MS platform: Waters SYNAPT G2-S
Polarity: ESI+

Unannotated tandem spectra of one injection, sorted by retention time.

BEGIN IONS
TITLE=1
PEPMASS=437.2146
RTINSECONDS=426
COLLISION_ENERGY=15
154.068 252
199.023 457
209.119 398
213.127 225
218.996 285
249.030 325
252.104 265
259.170 338
261.190 391
263.163 305
263.197 245
297.167 289
297.178 239
304.807 245
338.255 285
346.105 225
353.252 351
358.143 477
395.169 272
397.153 259
419.249 285
437.213 999
END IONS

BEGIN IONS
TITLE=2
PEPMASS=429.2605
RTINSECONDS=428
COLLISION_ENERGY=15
105.069 112
105.073 122
119.084 408
123.082 109
131.087 105
139.043 135
161.123 125
173.131 220
199.149 198
209.121 129
210.124 376
213.842 148
255.137 102
255.206 158
272.143 181
295.029 135
299.128 148
318.969 105
382.392 132
383.179 119
415.318 178
429.260 999
END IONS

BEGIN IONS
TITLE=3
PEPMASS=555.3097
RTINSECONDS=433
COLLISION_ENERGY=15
142.940 933
144.102 135
189.090 121
189.176 124
233.057 124
265.151 249
285.259 152
323.128 339
349.216 162
378.267 318
379.140 169
379.273 253
379.284 192
381.224 218
397.782 162
432.094 128
435.045 124
492.261 277
505.869 152
509.731 149
517.220 999
555.307 355
END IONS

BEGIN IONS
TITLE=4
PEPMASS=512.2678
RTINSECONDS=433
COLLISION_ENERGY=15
337.236 999
338.238 157
END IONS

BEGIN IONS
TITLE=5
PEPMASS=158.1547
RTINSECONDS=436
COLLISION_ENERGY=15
107.072 407
116.064 679
119.085 999
121.064 624
144.096 615
145.091 407
158.151 841
END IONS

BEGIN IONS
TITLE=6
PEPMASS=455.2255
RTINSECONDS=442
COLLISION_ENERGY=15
141.019 291
147.046 179
195.936 181
199.041 318
204.229 400
208.086 264
222.238 300
237.122 591
243.138 273
263.042 209
279.229 227
281.173 273
281.201 191
281.240 508
281.245 999
301.143 291
309.257 363
339.144 427
342.966 291
362.150 309
408.178 282
419.764 191
END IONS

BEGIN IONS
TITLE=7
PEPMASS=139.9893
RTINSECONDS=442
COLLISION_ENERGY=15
100.960 287
115.055 999
END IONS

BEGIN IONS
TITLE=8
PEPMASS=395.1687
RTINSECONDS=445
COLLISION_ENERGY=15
112.076 593
113.023 440
123.082 847
138.056 728
162.984 440
164.155 440
173.131 423
183.117 390
192.091 440
215.108 711
232.924 474
233.850 694
282.201 660
293.263 999
294.894 728
297.133 491
305.030 508
306.121 457
310.011 593
315.316 474
317.071 440
317.144 660
END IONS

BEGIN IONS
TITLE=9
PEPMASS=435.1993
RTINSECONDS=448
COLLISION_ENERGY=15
105.069 505
139.092 469
165.069 652
166.076 469
175.153 612
177.129 428
188.912 469
206.831 408
207.113 449
211.009 408
214.146 530
245.228 530
246.014 489
248.161 612
266.120 673
272.095 918
289.154 428
295.089 999
328.198 652
363.656 428
396.874 489
424.304 408
END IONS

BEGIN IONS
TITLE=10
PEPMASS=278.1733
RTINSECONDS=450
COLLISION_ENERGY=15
119.087 448
126.943 232
128.062 302
133.022 399
147.079 584
147.119 321
149.097 341
149.908 399
152.904 429
156.890 905
158.960 224
165.016 253
172.043 224
180.082 214
185.911 234
191.101 244
195.912 253
201.047 999
202.051 838
209.263 253
234.731 224
266.134 321
END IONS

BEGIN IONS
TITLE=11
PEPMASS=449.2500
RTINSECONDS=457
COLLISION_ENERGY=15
110.034 61
141.043 69
173.134 59
176.980 77
262.065 77
275.198 85
299.193 67
313.046 79
337.017 59
347.153 118
373.240 102
388.670 69
390.240 59
408.715 79
430.817 64
431.138 69
431.237 522
431.253 115
432.208 59
432.243 221
436.443 105
449.252 999
END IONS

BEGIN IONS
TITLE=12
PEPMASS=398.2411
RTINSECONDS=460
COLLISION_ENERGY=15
398.241 999
END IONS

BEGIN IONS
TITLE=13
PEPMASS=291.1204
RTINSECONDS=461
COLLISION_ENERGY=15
104.895 288
110.098 830
122.990 390
126.057 356
145.067 472
152.099 999
178.077 271
208.887 423
209.089 339
209.117 254
210.145 339
215.179 390
218.129 813
226.130 254
236.024 390
237.256 322
238.069 356
266.101 390
289.069 762
END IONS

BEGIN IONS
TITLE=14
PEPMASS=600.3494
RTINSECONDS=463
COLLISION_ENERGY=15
244.078 41
264.900 31
334.205 30
381.874 28
407.462 38
423.802 33
436.226 39
450.463 28
451.815 24
483.419 32
493.232 25
499.750 28
509.354 27
512.372 25
525.128 28
529.571 27
538.367 27
541.177 26
553.403 26
594.673 24
597.841 27
600.348 999
END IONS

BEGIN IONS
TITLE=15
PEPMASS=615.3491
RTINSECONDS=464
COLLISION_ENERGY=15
132.050 372
201.102 322
210.136 356
231.957 356
316.153 372
320.923 372
364.194 610
407.118 356
423.197 440
439.326 406
441.335 457
469.969 660
478.390 474
483.087 423
484.702 440
497.705 339
510.247 356
520.209 999
543.967 440
563.528 508
615.343 387
615.355 386
END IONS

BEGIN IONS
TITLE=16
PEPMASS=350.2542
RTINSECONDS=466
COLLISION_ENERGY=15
110.030 563
115.094 999
122.993 794
123.079 384
127.052 512
157.072 717
181.986 487
183.049 666
189.058 410
193.153 538
207.102 435
216.024 768
218.851 692
257.085 410
280.151 794
299.199 717
301.976 435
304.227 563
311.715 410
327.808 897
333.217 538
335.159 487
END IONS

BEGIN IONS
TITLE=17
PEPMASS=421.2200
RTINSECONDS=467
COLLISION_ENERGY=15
107.086 701
121.102 436
177.956 531
183.118 393
193.150 521
199.020 335
203.022 393
215.856 330
217.031 797
237.055 999
243.027 393
279.182 330
287.160 542
318.308 500
330.212 691
340.061 574
341.920 425
355.004 436
362.902 510
377.395 489
402.708 500
409.865 510
END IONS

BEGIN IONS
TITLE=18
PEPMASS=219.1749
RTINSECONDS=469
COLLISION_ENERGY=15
115.051 340
117.069 468
118.920 340
118.983 298
141.010 999
150.064 446
END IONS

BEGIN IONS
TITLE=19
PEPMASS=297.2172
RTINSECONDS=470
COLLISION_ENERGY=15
109.087 638
112.114 580
112.923 527
124.075 389
127.965 999
130.075 777
131.084 638
144.879 389
155.086 777
158.977 500
174.859 833
178.018 389
184.943 860
187.150 721
208.009 583
213.097 500
214.914 472
225.100 472
227.181 888
238.863 444
END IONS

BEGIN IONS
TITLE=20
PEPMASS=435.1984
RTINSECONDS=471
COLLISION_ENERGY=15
155.818 211
180.084 343
186.773 391
192.071 211
194.958 235
212.024 205
223.812 259
245.840 223
259.168 380
281.959 439
284.292 205
295.161 265
295.965 211
303.741 349
306.001 271
316.273 223
320.350 999
329.930 253
330.359 235
341.305 223
380.440 223
413.279 217
END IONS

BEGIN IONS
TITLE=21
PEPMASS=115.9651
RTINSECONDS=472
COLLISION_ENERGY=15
110.470 999
111.280 551
END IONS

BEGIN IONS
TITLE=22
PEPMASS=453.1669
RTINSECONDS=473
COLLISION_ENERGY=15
135.081 67
137.067 84
161.989 62
164.166 84
173.957 76
175.993 104
176.968 65
189.024 59
195.072 59
200.867 73
271.788 65
281.147 271
281.153 129
292.289 73
353.176 132
353.278 84
384.293 84
403.739 90
413.271 185
424.327 132
429.758 98
453.167 999
END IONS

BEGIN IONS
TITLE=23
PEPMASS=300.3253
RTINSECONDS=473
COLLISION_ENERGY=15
105.067 334
119.091 430
131.074 396
145.099 406
165.070 382
184.115 397
197.094 549
197.119 430
212.234 394
212.239 999
222.036 525
222.130 501
222.902 764
244.125 454
244.915 621
258.160 334
287.156 740
289.679 573
298.001 406
END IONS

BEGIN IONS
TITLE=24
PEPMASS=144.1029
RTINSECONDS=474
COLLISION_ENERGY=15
107.059 768
144.104 999
END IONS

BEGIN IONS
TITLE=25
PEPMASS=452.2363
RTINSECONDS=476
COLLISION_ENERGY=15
105.071 543
119.998 694
173.134 463
192.140 551
199.146 527
203.150 805
212.014 999
236.010 638
267.769 805
278.172 522
278.179 537
354.199 638
371.041 777
373.200 527
379.802 611
384.219 472
385.175 583
415.262 833
416.766 805
422.811 916
436.213 611
452.238 638
END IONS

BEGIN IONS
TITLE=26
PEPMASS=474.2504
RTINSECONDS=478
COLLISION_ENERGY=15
123.008 325
223.063 604
227.166 999
232.157 604
234.023 395
259.078 441
277.181 511
309.798 441
341.305 604
370.997 348
371.136 488
394.958 395
428.134 511
END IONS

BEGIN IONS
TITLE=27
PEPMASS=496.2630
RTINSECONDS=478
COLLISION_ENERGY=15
148.124 537
158.030 395
158.962 458
184.074 562
216.881 437
231.165 916
253.052 603
258.822 666
270.884 416
274.133 416
291.057 458
298.112 979
318.211 479
323.195 437
338.311 541
357.151 666
380.902 500
428.891 520
456.234 999
458.221 395
459.127 749
496.260 458
END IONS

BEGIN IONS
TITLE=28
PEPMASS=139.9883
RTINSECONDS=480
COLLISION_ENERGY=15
100.039 730
115.054 577
131.913 730
133.019 692
135.172 999
END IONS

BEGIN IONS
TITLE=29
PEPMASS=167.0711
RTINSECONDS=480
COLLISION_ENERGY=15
109.069 687
121.025 999
127.055 479
148.133 749
153.067 520
154.074 853
156.044 479
156.064 562
156.095 333
END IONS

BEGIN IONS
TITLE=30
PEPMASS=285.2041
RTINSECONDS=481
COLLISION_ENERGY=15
107.085 372
116.058 227
122.978 308
128.061 435
160.122 534
162.884 680
167.147 243
179.084 291
182.955 243
204.102 550
215.893 243
222.905 227
227.200 227
238.881 308
268.301 356
271.170 275
281.106 534
285.200 999
END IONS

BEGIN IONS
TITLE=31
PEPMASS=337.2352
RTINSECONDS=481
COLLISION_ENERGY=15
101.899 205
112.960 105
129.053 77
197.094 250
206.825 68
219.086 100
246.898 87
259.841 82
337.231 999
337.239 726
END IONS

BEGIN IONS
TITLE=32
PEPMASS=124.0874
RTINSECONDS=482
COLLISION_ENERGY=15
124.088 999
END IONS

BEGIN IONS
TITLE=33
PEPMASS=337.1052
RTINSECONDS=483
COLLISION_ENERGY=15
131.838 272
185.049 300
196.019 525
201.902 310
232.069 291
239.246 319
247.059 375
265.708 319
275.327 478
283.133 328
283.929 488
291.845 385
302.326 338
309.662 422
311.119 366
317.040 300
322.915 300
324.707 478
324.951 291
327.991 535
331.877 628
337.108 999
END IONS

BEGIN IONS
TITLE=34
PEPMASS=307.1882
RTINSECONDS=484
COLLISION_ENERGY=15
105.032 300
130.881 280
132.997 300
141.018 300
156.001 500
166.069 300
169.107 360
178.020 400
206.041 999
208.131 679
209.870 280
212.132 460
224.109 500
245.897 320
246.899 300
272.812 280
288.217 280
301.800 400
END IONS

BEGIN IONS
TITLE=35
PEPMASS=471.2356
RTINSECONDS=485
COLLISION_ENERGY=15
164.929 239
180.974 158
187.135 999
199.022 294
228.946 526
251.719 358
270.283 358
283.192 242
390.827 189
391.797 210
395.212 189
395.229 231
415.181 147
454.271 242
456.144 694
459.724 252
471.233 305
END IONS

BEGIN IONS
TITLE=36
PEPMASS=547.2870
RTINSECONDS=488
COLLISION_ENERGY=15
120.982 229
168.045 244
216.838 192
244.842 185
266.797 185
284.805 178
332.203 289
335.361 437
353.246 290
355.173 303
367.140 303
371.252 849
371.260 300
372.257 185
374.899 178
410.207 259
424.361 363
426.099 207
426.200 178
509.166 244
545.549 192
547.283 999
END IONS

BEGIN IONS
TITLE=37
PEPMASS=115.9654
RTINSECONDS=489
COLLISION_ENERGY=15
105.333 999
END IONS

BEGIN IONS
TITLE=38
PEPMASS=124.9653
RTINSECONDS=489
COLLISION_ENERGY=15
111.332 999
END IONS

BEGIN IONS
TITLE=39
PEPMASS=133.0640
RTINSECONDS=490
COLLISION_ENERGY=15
100.957 777
118.238 999
130.112 777
END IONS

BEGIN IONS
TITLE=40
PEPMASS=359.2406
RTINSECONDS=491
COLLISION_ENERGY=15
110.142 15
178.992 14
189.232 13
202.158 12
217.898 17
218.101 14
226.165 13
230.264 13
242.006 13
254.089 13
259.114 16
272.767 14
275.209 15
299.066 17
300.336 15
309.945 15
341.014 21
347.079 14
347.298 13
347.859 16
357.675 13
359.241 999
END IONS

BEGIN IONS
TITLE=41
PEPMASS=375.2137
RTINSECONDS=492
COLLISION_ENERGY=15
133.164 644
143.047 333
153.072 422
154.126 507
162.940 311
169.977 955
210.131 400
217.061 311
237.111 511
259.047 377
261.113 398
263.240 999
275.853 311
275.895 444
292.203 466
297.863 422
304.801 377
314.806 311
329.919 555
333.999 555
354.957 755
360.873 777
END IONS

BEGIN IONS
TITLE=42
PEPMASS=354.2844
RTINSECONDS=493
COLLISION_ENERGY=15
103.075 749
117.069 678
149.131 678
159.115 980
159.120 993
159.171 500
164.875 928
179.085 678
180.871 533
193.033 535
200.159 677
227.179 892
229.145 571
241.994 571
253.121 714
254.872 749
273.097 606
281.202 714
296.293 999
END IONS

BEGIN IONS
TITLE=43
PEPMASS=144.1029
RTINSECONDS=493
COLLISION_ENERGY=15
105.953 999
144.100 900
END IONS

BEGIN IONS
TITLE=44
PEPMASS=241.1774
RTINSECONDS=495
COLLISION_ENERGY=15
104.909 500
116.930 679
117.134 460
137.067 999
146.085 538
158.825 659
161.183 440
162.091 480
177.137 559
183.129 639
191.002 979
200.093 519
210.198 859
211.060 719
212.094 500
223.068 839
224.237 779
226.098 559
227.779 480
232.046 500
234.905 420
238.905 460
END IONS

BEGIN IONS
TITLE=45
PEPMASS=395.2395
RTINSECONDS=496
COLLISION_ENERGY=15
147.019 471
155.036 584
213.059 434
247.112 452
254.928 528
293.097 377
297.700 434
309.109 999
315.064 283
331.254 565
352.115 320
END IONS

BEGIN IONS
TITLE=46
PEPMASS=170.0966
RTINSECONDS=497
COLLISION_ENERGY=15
132.080 381
160.268 197
163.416 342
170.098 999
END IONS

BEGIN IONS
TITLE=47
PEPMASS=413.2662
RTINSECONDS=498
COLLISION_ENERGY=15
137.134 593
222.131 500
260.813 531
277.338 562
296.267 905
334.863 999
357.179 718
357.199 718
379.322 593
385.124 562
END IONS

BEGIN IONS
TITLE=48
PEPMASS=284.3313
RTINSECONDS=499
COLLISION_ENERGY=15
114.035 25
114.863 47
123.008 27
127.055 28
129.067 24
137.000 32
140.077 22
147.820 36
161.883 40
167.864 29
170.149 22
174.863 27
188.105 25
199.180 23
199.933 24
201.956 23
202.133 30
219.280 30
236.143 25
264.741 27
282.705 25
284.331 999
END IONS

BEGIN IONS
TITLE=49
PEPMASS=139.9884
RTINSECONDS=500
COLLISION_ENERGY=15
114.159 999
END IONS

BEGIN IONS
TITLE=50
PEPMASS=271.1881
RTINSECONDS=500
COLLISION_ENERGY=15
132.085 396
136.123 499
168.080 672
174.056 999
174.130 551
185.096 482
199.110 293
200.764 241
229.146 344
232.192 999
END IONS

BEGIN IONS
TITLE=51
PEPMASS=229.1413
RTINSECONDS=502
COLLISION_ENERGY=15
141.070 657
148.086 619
148.092 334
148.103 771
151.037 828
156.088 542
160.089 542
183.118 514
189.113 599
201.048 999
END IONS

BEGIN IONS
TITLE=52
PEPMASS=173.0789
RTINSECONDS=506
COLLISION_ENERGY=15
116.839 551
117.053 744
117.059 944
120.955 675
158.096 896
159.091 551
159.102 999
END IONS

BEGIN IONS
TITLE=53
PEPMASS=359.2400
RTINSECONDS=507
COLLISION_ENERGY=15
163.078 122
163.109 89
189.203 281
193.779 125
194.159 95
194.871 89
227.274 98
233.048 98
233.798 107
258.074 95
267.048 110
270.760 89
272.865 107
282.143 119
292.129 150
316.911 137
329.824 110
330.983 95
337.147 125
342.860 98
349.688 140
359.242 999
END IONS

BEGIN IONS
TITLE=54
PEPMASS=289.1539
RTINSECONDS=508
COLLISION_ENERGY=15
109.101 999
121.916 500
136.135 460
163.131 380
178.856 460
200.070 559
201.050 440
242.301 300
243.271 320
277.105 460
END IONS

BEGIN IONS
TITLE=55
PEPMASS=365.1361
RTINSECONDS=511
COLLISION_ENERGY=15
171.987 262
182.946 303
203.884 293
204.013 717
205.171 343
221.870 494
225.082 293
227.976 323
228.151 404
237.967 271
245.724 272
247.292 404
250.893 343
251.970 394
281.143 272
291.085 272
297.928 262
299.230 646
320.788 282
334.312 484
352.942 636
365.132 999
END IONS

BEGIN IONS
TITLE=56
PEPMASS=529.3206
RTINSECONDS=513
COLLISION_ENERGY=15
108.090 553
200.863 298
213.016 446
235.771 893
251.049 361
261.154 574
263.843 361
328.850 319
335.130 978
348.943 489
375.189 383
396.776 383
400.328 319
445.773 978
473.691 361
477.288 999
480.248 574
499.918 680
529.322 723
END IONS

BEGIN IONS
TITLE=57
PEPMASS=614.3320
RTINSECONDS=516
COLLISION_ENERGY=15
104.096 49
110.998 55
242.804 105
268.333 44
280.927 46
288.158 40
334.391 39
351.063 53
361.065 78
361.213 67
361.836 44
367.060 41
391.359 50
411.286 47
440.678 40
480.154 53
486.849 51
489.743 56
515.610 53
561.875 59
605.595 42
614.333 999
END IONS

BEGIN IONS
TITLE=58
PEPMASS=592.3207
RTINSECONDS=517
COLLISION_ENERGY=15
155.083 56
183.098 60
238.801 64
249.076 64
264.828 56
271.154 62
325.290 56
350.672 66
369.186 72
412.074 64
489.883 86
497.410 58
519.284 58
522.308 62
546.814 62
553.187 62
559.336 72
567.290 84
571.967 102
575.326 78
581.324 78
592.321 999
END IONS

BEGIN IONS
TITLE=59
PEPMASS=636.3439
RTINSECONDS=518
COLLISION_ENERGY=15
129.101 553
133.089 808
184.887 489
200.866 638
218.094 550
232.963 978
242.094 680
335.219 999
351.231 553
386.230 638
390.149 489
391.195 446
463.840 617
553.308 425
570.754 680
581.246 446
582.731 574
583.212 701
590.396 468
598.875 701
605.531 595
609.704 510
END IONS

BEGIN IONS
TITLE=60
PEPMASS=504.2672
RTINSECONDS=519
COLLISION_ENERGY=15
101.122 111
138.882 109
145.070 76
210.810 109
212.889 78
228.756 80
254.090 76
257.737 76
357.040 82
357.265 74
368.947 138
372.739 76
404.270 113
428.225 80
428.310 80
444.256 94
447.796 86
458.975 82
466.333 92
467.351 92
471.722 86
504.267 999
END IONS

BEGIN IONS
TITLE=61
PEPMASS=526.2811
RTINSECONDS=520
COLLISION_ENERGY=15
106.952 313
120.988 409
278.901 289
283.858 518
295.759 505
310.996 301
320.870 313
323.149 277
333.762 289
341.878 253
346.694 578
357.757 397
361.205 433
389.815 349
399.914 541
426.440 999
434.189 253
437.696 373
447.812 361
453.386 313
476.492 337
508.680 265
END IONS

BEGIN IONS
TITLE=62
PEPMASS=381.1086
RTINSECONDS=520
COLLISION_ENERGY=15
137.022 739
164.930 459
235.096 999
241.745 300
252.108 539
281.803 439
309.086 419
320.135 659
323.830 379
343.130 280
343.218 340
351.104 679
END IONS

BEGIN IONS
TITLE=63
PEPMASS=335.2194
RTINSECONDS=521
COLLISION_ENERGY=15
109.105 405
128.104 486
133.065 945
134.908 486
145.099 486
184.889 837
192.077 459
195.038 594
219.851 432
223.075 459
227.055 486
254.144 459
279.052 729
279.168 729
298.989 999
302.999 378
313.367 405
END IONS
